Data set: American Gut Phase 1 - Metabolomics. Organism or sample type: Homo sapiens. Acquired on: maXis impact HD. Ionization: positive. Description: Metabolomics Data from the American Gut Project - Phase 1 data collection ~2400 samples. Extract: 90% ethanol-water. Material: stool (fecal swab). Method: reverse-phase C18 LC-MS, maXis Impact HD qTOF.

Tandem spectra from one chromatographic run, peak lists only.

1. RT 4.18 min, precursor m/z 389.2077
83.088,4; 188.109,6; 197.065,3; 198.115,6; 199.086,3; 201.137,4; 213.136,4; 215.152,4; 227.113,3; 229.135,6; 243.149,9; 258.129,4; 265.101,3; 273.124,4; 273.160,10; 277.046,4; 287.137,18; 288.140,4; 301.092,6; 301.124,6; 301.155,100; 302.162,33; 303.166,7; 314.138,3; 328.168,3; 336.243,4; 350.934,4; 353.179,9; 353.253,4; 354.204,5; 371.194,5; 389.210,51

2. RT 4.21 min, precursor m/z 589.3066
211.126,4; 225.136,3; 297.116,6; 299.141,7; 301.158,4; 328.136,3; 330.158,3; 331.171,6; 332.175,6; 333.184,23; 343.166,6; 344.174,13; 346.192,42; 347.193,20; 348.207,15; 362.229,4; 390.180,7; 392.197,8; 393.203,3; 404.200,7; 405.198,5; 406.216,19; 419.216,4; 421.239,17; 447.220,6; 450.202,3; 462.196,23; 463.211,25; 464.219,68; 465.226,50; 466.230,14; 538.249,4; 558.020,4; 572.297,3; 587.288,38; 589.300,100

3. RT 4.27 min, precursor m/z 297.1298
82.065,5; 97.100,7; 121.102,7; 135.116,9; 136.088,5; 156.106,5; 194.062,9; 203.084,6; 203.175,7; 204.089,11; 209.201,5; 211.083,11; 211.123,5; 215.136,9; 224.159,9; 231.122,8; 237.107,8; 242.019,5; 251.209,8; 254.082,10; 261.207,10; 263.133,5; 267.117,8; 269.232,7; 280.232,4; 295.156,11; 297.134,100

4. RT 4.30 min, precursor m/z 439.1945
124.074,10; 127.107,8; 129.104,8; 133.102,19; 159.093,9; 161.070,9; 165.144,8; 166.087,10; 175.890,9; 187.102,9; 190.975,11; 191.016,11; 239.171,11; 249.187,8; 251.183,12; 284.173,8; 287.138,9; 298.315,12; 299.235,8; 300.148,8; 308.983,8; 313.245,9; 319.152,8; 341.113,9; 344.104,9; 361.296,8; 365.277,15; 368.286,10; 379.168,13; 379.214,8; 380.181,8; 383.296,10; 384.303,9; 395.094,9; 437.177,22; 439.190,100

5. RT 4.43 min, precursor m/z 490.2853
83.051,5; 131.085,4; 139.072,5; 147.120,4; 161.134,3; 163.154,5; 175.150,3; 181.120,4; 189.169,4; 195.138,3; 201.166,4; 243.208,4; 261.181,5; 275.200,4; 324.081,3; 357.277,100; 358.282,30; 359.286,3; 373.280,3; 375.298,10; 392.275,3; 392.318,26; 393.314,6; 397.262,5; 487.335,3

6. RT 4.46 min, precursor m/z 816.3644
89.059,32; 93.071,11; 133.086,13; 148.116,11; 149.024,16; 157.111,12; 177.108,19; 193.047,47; 220.184,10; 255.144,11; 261.180,11; 300.136,11; 302.949,10; 341.071,27; 343.175,17; 345.714,10; 357.285,13; 359.066,27; 369.184,13; 384.083,10; 385.089,100; 386.103,10; 429.116,40; 430.114,17; 473.137,14; 517.163,19; 552.117,10; 600.028,11; 648.854,11; 672.095,14; 726.410,14; 748.279,11; 784.378,10; 789.096,11; 799.328,17; 816.368,53

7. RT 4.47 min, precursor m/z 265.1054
86.097,7; 111.075,9; 182.092,7; 196.014,8; 202.111,5; 202.870,5; 224.120,7; 233.133,6; 243.096,6; 245.152,5; 253.146,9; 254.153,12; 262.147,7; 265.103,100

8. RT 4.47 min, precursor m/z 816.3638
90.063,9; 128.061,13; 133.063,7; 138.103,7; 149.134,8; 164.099,8; 169.094,12; 173.105,8; 193.052,8; 212.135,8; 215.111,7; 243.152,8; 253.126,7; 271.156,7; 279.163,10; 317.122,7; 341.058,9; 342.060,7; 357.274,7; 359.074,12; 379.367,8; 385.095,100; 386.099,9; 389.275,7; 429.083,8; 429.120,20; 471.239,7; 473.141,14; 499.305,8; 523.246,9; 693.977,7; 773.321,11; 799.343,22; 800.335,13; 813.516,8; 816.367,20

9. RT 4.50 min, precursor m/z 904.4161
79.052,9; 89.060,10; 133.065,12; 133.085,20; 161.136,9; 177.106,12; 179.086,11; 195.118,9; 229.155,10; 237.079,10; 239.093,11; 263.095,11; 330.840,9; 359.083,10; 384.914,14; 385.093,57; 401.212,9; 428.291,12; 429.114,37; 430.117,23; 431.232,9; 447.267,18; 460.062,9; 473.150,32; 489.302,9; 491.308,14; 517.167,11; 552.942,10; 554.684,9; 602.328,9; 703.105,9; 758.603,10; 841.346,9; 887.413,9; 888.409,13; 904.420,100

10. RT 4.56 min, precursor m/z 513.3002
85.029,11; 99.079,7; 107.083,4; 121.107,4; 130.088,10; 131.087,5; 133.090,9; 147.076,5; 159.119,5; 164.872,5; 165.089,5; 183.122,4; 185.130,9; 189.128,4; 193.039,5; 202.169,6; 213.167,5; 221.140,12; 225.160,5; 237.130,4; 244.156,4; 257.163,5; 274.107,7; 317.929,5; 333.194,5; 334.197,5; 374.272,6; 379.321,6; 396.449,4; 431.279,6; 449.090,5; 453.220,5; 454.195,5; 510.238,5; 511.288,7; 513.300,100

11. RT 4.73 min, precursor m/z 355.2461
101.059,5; 107.090,5; 109.098,3; 111.083,7; 119.086,5; 121.104,7; 133.099,3; 135.110,5; 137.134,4; 147.118,7; 149.127,5; 150.097,4; 155.084,4; 162.133,6; 165.126,4; 189.150,4; 195.138,13; 197.129,5; 198.148,4; 199.038,5; 200.162,3; 201.171,4; 213.165,3; 241.195,4; 244.098,4; 251.151,4; 253.227,5; 261.181,7; 273.137,5; 283.177,5; 292.909,3; 308.905,3; 313.223,4; 331.315,5; 338.253,3; 355.250,100

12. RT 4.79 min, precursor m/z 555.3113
81.033,11; 109.064,10; 117.090,14; 130.086,10; 133.085,10; 133.096,10; 151.112,14; 159.113,9; 161.135,12; 175.129,26; 177.120,14; 177.141,11; 183.110,11; 200.094,10; 257.181,11; 283.239,9; 299.072,11; 315.160,11; 333.211,16; 338.253,11; 349.255,14; 358.289,13; 375.168,16; 396.081,10; 399.323,10; 431.270,14; 451.274,9; 465.526,17; 498.150,9; 516.267,12; 535.328,10; 552.303,11; 552.339,19; 553.257,21; 553.282,19; 555.311,100

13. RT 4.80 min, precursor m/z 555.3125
85.030,10; 101.095,6; 117.092,10; 130.082,6; 132.068,5; 147.036,5; 157.089,6; 169.108,6; 173.113,5; 173.134,6; 175.130,6; 193.090,5; 199.122,5; 199.152,5; 233.177,5; 245.152,5; 250.192,6; 253.158,7; 271.186,5; 279.190,6; 292.220,6; 333.197,16; 349.259,5; 350.883,5; 365.318,5; 392.090,6; 481.268,5; 489.279,5; 495.228,7; 501.369,5; 516.314,8; 516.653,5; 521.353,5; 538.155,6; 553.332,7; 555.310,100

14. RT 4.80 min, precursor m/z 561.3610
89.065,10; 119.088,8; 135.120,10; 141.017,12; 151.038,8; 151.145,11; 160.121,8; 162.096,8; 169.102,9; 173.126,8; 225.160,8; 226.086,11; 227.033,11; 244.215,8; 245.153,10; 257.156,10; 281.107,8; 287.233,8; 295.133,11; 304.050,13; 318.167,8; 365.193,8; 366.327,8; 406.154,10; 452.135,10; 468.023,13; 478.027,9; 484.123,11; 499.184,9; 521.604,10; 535.105,8; 542.412,8; 542.996,8; 558.333,15; 559.320,12; 561.361,100

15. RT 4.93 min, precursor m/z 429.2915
85.027,11; 87.043,8; 95.087,13; 96.086,11; 121.097,13; 133.064,100; 141.089,10; 145.054,10; 148.052,8; 159.035,8; 161.137,11; 162.108,10; 165.088,10; 194.116,16; 195.110,9; 215.094,15; 230.132,10; 279.121,14; 282.228,9; 297.130,15; 299.141,8; 324.202,10; 335.218,10; 342.166,9; 343.254,8; 347.215,9; 354.237,9; 361.154,9; 367.217,12; 382.843,9; 391.149,15; 401.131,10; 411.179,9; 411.297,22; 417.104,10; 418.145,11

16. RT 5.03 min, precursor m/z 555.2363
79.053,14; 109.067,18; 111.082,14; 113.073,14; 115.064,15; 119.086,48; 131.088,26; 133.085,24; 135.110,17; 143.084,16; 147.112,16; 149.024,45; 157.088,15; 161.130,14; 173.134,84; 188.029,15; 193.051,38; 194.055,33; 199.125,14; 234.157,15; 274.131,14; 278.247,14; 313.165,14; 357.279,33; 373.195,19; 386.150,16; 393.294,14; 428.287,14; 433.211,33; 435.192,36; 492.234,19; 493.248,45; 495.229,48; 496.240,18; 513.332,19; 553.258,100

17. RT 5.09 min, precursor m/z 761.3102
97.027,5; 167.084,8; 224.105,4; 228.141,4; 234.120,5; 237.148,5; 240.126,8; 241.130,33; 242.123,6; 254.139,4; 261.153,4; 299.139,26; 300.149,6; 343.141,6; 345.154,5; 371.184,6; 399.158,4; 413.324,6; 449.184,5; 457.158,21; 458.170,5; 461.150,4; 462.194,4; 475.170,100; 476.166,8; 477.168,4; 490.812,7; 503.550,4; 519.328,5; 568.178,5; 571.798,5; 623.640,7; 634.620,5; 683.375,6; 698.116,5; 712.132,5

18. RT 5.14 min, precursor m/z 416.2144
119.085,100; 120.089,9; 135.080,19; 147.065,3; 281.135,4; 341.192,3

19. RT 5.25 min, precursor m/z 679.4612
91.055,1; 121.106,1; 147.118,1; 153.058,1; 175.095,1; 177.131,1; 179.070,1; 205.067,2; 217.117,1; 259.170,1; 263.958,1; 319.183,1; 321.199,2; 335.169,5; 369.150,2; 371.164,3; 393.219,1; 445.370,1; 447.692,1; 483.335,1; 499.348,2; 500.331,2; 500.357,3; 501.192,1; 501.353,3; 555.269,1; 559.273,1; 611.377,2; 637.309,1; 648.185,1; 676.361,1; 676.403,1; 677.288,1; 677.434,2; 677.524,1; 679.459,100

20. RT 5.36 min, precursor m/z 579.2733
97.065,9; 115.076,9; 119.085,14; 127.150,8; 135.120,15; 139.108,7; 142.078,9; 147.112,16; 153.125,8; 159.120,8; 165.092,8; 169.103,12; 171.119,12; 175.145,8; 188.101,8; 201.167,7; 235.158,9; 261.182,10; 315.139,7; 367.342,9; 399.221,13; 401.231,10; 441.244,10; 459.243,14; 460.250,13; 497.284,9; 501.266,8; 519.258,19; 520.250,17; 535.256,9; 546.380,10; 550.189,8; 576.982,7; 577.185,8; 577.380,9; 579.280,100

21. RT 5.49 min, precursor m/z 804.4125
92.055,10; 105.047,11; 125.076,10; 127.039,56; 133.088,11; 151.037,10; 168.094,15; 169.094,10; 175.146,10; 183.114,20; 191.078,10; 193.051,10; 225.020,15; 269.105,10; 286.074,26; 304.157,10; 307.214,22; 311.179,10; 338.847,11; 429.265,15; 434.276,13; 448.103,20; 448.127,31; 449.123,11; 450.124,11; 561.681,12; 681.663,11; 712.047,14; 727.343,11; 727.451,12; 728.358,35; 729.361,18; 787.395,12; 800.941,10; 801.404,11; 804.407,100

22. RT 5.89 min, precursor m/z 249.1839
124.074,4; 125.088,3; 177.162,4; 193.122,31; 194.126,5; 206.159,4; 247.171,4; 249.182,100

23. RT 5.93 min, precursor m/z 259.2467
90.060,3; 212.237,5; 213.244,3; 230.247,100; 231.253,15; 240.233,47; 241.234,7; 242.242,3; 259.245,24

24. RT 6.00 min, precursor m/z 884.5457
97.889,4; 104.107,13; 133.091,4; 177.112,9; 212.107,3; 247.247,3; 313.128,4; 316.210,4; 458.276,3; 461.238,3; 485.263,40; 486.267,16; 529.311,3; 544.338,100; 545.337,16; 545.378,7; 546.349,9; 642.340,7; 647.352,3; 681.406,5; 699.873,3; 703.363,5; 710.143,3; 720.419,3; 728.826,3; 761.373,3; 768.119,3; 784.398,3; 821.380,3; 821.418,4; 880.544,4; 881.414,16; 881.545,6; 881.598,4; 882.419,11; 882.873,3

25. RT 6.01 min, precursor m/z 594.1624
89.062,9; 131.066,3; 136.000,6; 139.112,4; 146.096,4; 149.024,10; 149.104,4; 180.101,47; 181.104,10; 193.047,6; 199.133,6; 213.101,5; 221.139,4; 263.298,3; 273.158,7; 287.137,7; 289.153,4; 299.139,10; 299.316,4; 301.153,100; 302.160,32; 303.167,37; 304.170,10; 317.250,5; 385.088,4; 386.097,4; 442.708,4; 466.232,21; 467.231,9; 533.110,6; 577.138,36; 578.138,14; 579.139,5; 585.709,4; 591.324,23; 592.316,4

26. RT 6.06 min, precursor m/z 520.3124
104.107,24; 119.085,4; 125.001,6; 133.101,5; 147.115,3; 184.073,100; 185.076,3; 203.179,36; 204.182,3; 258.109,4; 443.263,14; 444.267,3; 463.270,3; 504.353,6; 505.350,3

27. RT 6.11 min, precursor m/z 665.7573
85.100,18; 87.045,27; 89.060,72; 102.070,17; 121.063,27; 124.081,19; 127.150,12; 131.069,15; 133.085,100; 134.090,14; 135.080,12; 147.079,16; 165.089,14; 166.092,19; 175.098,11; 177.112,58; 199.127,11; 221.136,23; 243.153,14; 247.205,36; 265.163,16; 291.232,39; 292.235,10; 309.191,13; 407.205,24; 451.224,21; 495.264,11; 658.100,19; 658.434,19; 659.744,11; 660.076,12; 661.735,13; 662.060,11; 663.769,21; 664.107,23; 665.757,59

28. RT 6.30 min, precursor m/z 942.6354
85.102,5; 87.045,5; 89.059,19; 131.087,4; 133.084,46; 147.077,8; 163.112,6; 175.101,7; 177.111,16; 183.115,9; 184.072,4; 191.108,8; 193.129,5; 199.130,5; 247.208,25; 248.211,8; 271.204,4; 284.177,4; 289.254,6; 291.231,21; 292.237,7; 335.260,7; 405.282,5; 523.268,5; 525.305,6; 546.355,4; 861.465,4; 881.420,5; 926.612,5; 939.405,5; 939.454,13; 939.519,4; 939.611,8; 940.436,5; 940.540,6; 942.637,100

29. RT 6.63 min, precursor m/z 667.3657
89.061,4; 93.073,1; 133.089,1; 145.102,1; 159.118,1; 175.096,2; 177.110,3; 192.151,2; 201.163,2; 211.149,1; 215.176,1; 229.196,2; 285.256,2; 311.274,2; 325.266,1; 427.277,5; 487.293,4; 545.354,2; 546.355,2; 547.328,14; 548.326,5; 550.332,1; 605.367,7; 606.372,5; 607.349,14; 608.349,5; 609.357,2; 651.467,1; 663.365,1; 663.415,1; 663.466,5; 664.369,4; 664.465,2; 665.386,21; 665.469,1; 667.369,100

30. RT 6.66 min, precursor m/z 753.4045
89.058,2; 121.101,3; 133.082,6; 159.116,1; 161.131,2; 183.113,2; 255.208,2; 260.213,2; 311.275,2; 371.292,2; 393.271,2; 451.320,2; 453.300,7; 455.295,2; 492.348,2; 511.334,2; 513.316,8; 514.318,7; 551.355,2; 571.360,3; 572.378,2; 573.338,5; 574.345,4; 631.388,2; 632.378,2; 633.360,9; 634.365,5; 691.391,4; 693.387,12; 694.391,9; 695.384,3; 750.491,3; 751.420,18; 751.517,7; 751.820,2; 753.404,100

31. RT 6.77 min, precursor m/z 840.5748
135.117,1; 479.307,2; 537.351,1; 539.341,3; 540.333,2; 597.371,2; 599.358,3; 659.380,4; 660.389,1; 719.398,2; 777.435,2; 779.414,6; 780.419,2; 836.612,4; 837.459,8; 837.529,1; 837.626,2; 838.466,5; 838.585,1; 838.634,1; 840.576,100

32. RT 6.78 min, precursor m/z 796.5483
89.060,2; 133.084,2; 792.594,4; 793.468,2; 793.542,1; 793.614,1; 794.514,2; 796.548,100

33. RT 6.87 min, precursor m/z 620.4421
212.915,4; 227.924,3; 232.920,3; 243.940,6; 245.937,13; 246.921,7; 247.933,8; 248.917,4; 267.943,7; 269.937,6; 274.932,5; 285.954,3; 287.948,5; 288.931,3; 289.943,8; 290.929,4; 291.937,4; 309.952,4; 311.948,4; 329.957,4; 331.954,11; 349.962,3; 351.960,7; 373.965,3; 393.973,14; 411.983,3; 413.978,9; 415.972,5; 455.985,10; 457.982,4; 475.993,9; 477.989,13; 540.004,26; 541.004,4; 558.018,12; 620.443,100

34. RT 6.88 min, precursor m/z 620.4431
204.974,5; 212.915,4; 227.926,7; 232.921,5; 243.941,7; 244.926,3; 245.936,9; 246.921,6; 247.933,9; 248.919,5; 254.925,4; 267.940,7; 269.936,7; 274.930,5; 285.951,5; 287.947,9; 289.944,8; 290.928,4; 291.940,3; 309.951,4; 311.950,4; 329.958,4; 331.954,12; 333.947,3; 349.963,4; 351.959,8; 391.974,3; 393.973,15; 413.978,9; 415.974,6; 455.990,5; 475.996,10; 477.988,14; 540.006,28; 558.016,11; 620.443,100

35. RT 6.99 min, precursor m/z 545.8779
81.031,30; 89.060,100; 117.094,18; 127.147,17; 133.086,64; 137.133,16; 166.093,62; 176.137,17; 177.110,53; 178.115,15; 186.130,15; 188.107,29; 215.148,20; 221.140,36; 233.171,16; 241.253,17; 254.146,24; 276.155,24; 285.274,20; 286.212,20; 297.235,24; 330.239,34; 331.221,18; 389.276,15; 437.283,15; 439.254,48; 534.891,34; 537.365,40; 537.860,35; 543.340,15; 543.368,17; 545.874,73

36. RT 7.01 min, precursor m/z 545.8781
80.054,23; 89.060,75; 117.091,83; 118.091,23; 132.073,16; 133.085,100; 177.111,33; 186.125,23; 188.102,46; 190.120,18; 210.119,52; 221.136,28; 232.132,40; 254.143,25; 276.169,19; 285.279,38; 289.160,17; 308.230,26; 309.185,21; 352.252,19; 377.211,29; 428.260,20; 439.247,41; 462.503,15; 463.250,25; 479.405,16; 505.326,17; 525.289,20; 534.894,23; 535.392,16; 535.895,32; 537.372,55; 537.862,45; 538.366,24; 545.878,95

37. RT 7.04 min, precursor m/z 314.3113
79.051,64; 81.069,64; 85.099,56; 109.100,44; 130.110,76; 163.112,60; 253.124,71; 254.301,51; 256.260,60; 266.289,40; 268.307,58; 269.305,78; 272.263,71; 278.287,47; 280.114,44; 281.242,51; 284.297,100; 285.276,40; 296.298,67; 312.368,71

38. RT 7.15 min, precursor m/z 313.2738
77.004,7; 81.069,10; 94.038,8; 107.088,11; 111.106,7; 127.149,7; 190.145,8; 216.859,7; 266.288,16; 268.298,8; 275.201,5; 276.267,6; 284.287,8; 296.027,9; 296.299,7; 297.297,6; 298.320,7; 299.158,7; 311.219,5; 313.276,100

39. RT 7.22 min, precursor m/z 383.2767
93.071,5; 95.014,5; 102.059,8; 116.070,5; 120.063,5; 127.110,9; 159.115,5; 163.145,5; 169.097,4; 177.164,6; 178.178,4; 235.239,4; 265.214,4; 269.057,6; 293.299,5; 294.216,5; 294.281,6; 307.300,6; 322.305,3; 354.339,4; 366.244,3; 366.345,5; 381.306,4; 381.351,13; 383.277,100

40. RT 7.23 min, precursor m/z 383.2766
81.067,2; 95.077,2; 109.101,4; 120.062,4; 135.097,2; 140.960,3; 177.161,3; 192.192,2; 205.195,5; 261.253,2; 279.303,3; 292.270,3; 305.279,3; 310.280,2; 318.311,3; 322.217,2; 325.282,2; 337.313,3; 338.300,2; 338.342,4; 354.358,4; 363.328,2; 366.300,2; 366.351,3; 368.305,4; 381.242,4; 381.342,8; 383.276,100
